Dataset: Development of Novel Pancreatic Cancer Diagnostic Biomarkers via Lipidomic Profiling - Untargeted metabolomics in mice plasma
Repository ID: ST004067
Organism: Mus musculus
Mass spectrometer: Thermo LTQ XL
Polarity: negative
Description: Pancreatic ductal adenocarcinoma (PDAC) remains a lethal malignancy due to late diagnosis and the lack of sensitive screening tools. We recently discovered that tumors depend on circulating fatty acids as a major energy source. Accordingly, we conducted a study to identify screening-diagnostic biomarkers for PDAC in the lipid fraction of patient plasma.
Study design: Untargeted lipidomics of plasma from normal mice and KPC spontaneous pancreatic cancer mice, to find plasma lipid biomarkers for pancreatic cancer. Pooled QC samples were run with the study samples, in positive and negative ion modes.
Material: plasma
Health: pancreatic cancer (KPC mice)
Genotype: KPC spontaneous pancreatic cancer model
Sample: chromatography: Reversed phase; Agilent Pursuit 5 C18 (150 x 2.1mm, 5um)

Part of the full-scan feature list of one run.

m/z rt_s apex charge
417.2 246 3.8e5 -
255.2 246 3.7e5 -
511.3 246 1.8e5 -
452.3 246 2.7e6 1
530.3 246 2.2e5 -
376.3 246 2.1e5 -
254.2 246 1.6e5 -
313.3 247 4.4e5 -
299.3 247 4.3e5 -
433.2 247 3.0e5 -
285.2 247 3.0e5 -
325.3 247 1.4e5 -
297.2 248 1.5e5 -
566.3 249 1.5e6 1
478.3 250 7.7e5 1
173.0 250 1.3e5 -
281.2 251 1.2e5 -
271.2 252 7.9e5 -
465.3 253 4.1e6 1
377.3 254 3.7e5 -
533.3 254 1.1e5 -
433.3 254 9.2e5 1
298.2 254 8.7e5 -
169.0 254 1.4e5 -
493.4 255 1.3e5 -
479.3 257 1.8e5 -
349.2 257 1.2e5 -
297.2 258 7.3e4 -
173.0 259 9.1e4 -
390.2 259 8.5e4 -
592.4 259 8.2e4 -
447.3 260 2.6e6 1
312.3 260 2.6e6 1
268.2 260 1.3e6 1
554.3 260 2.5e5 -
493.3 261 8.3e4 -
526.3 263 1.4e5 -
327.2 265 1.5e6 1
313.3 265 3.3e5 -
735.6 265 1.3e5 -
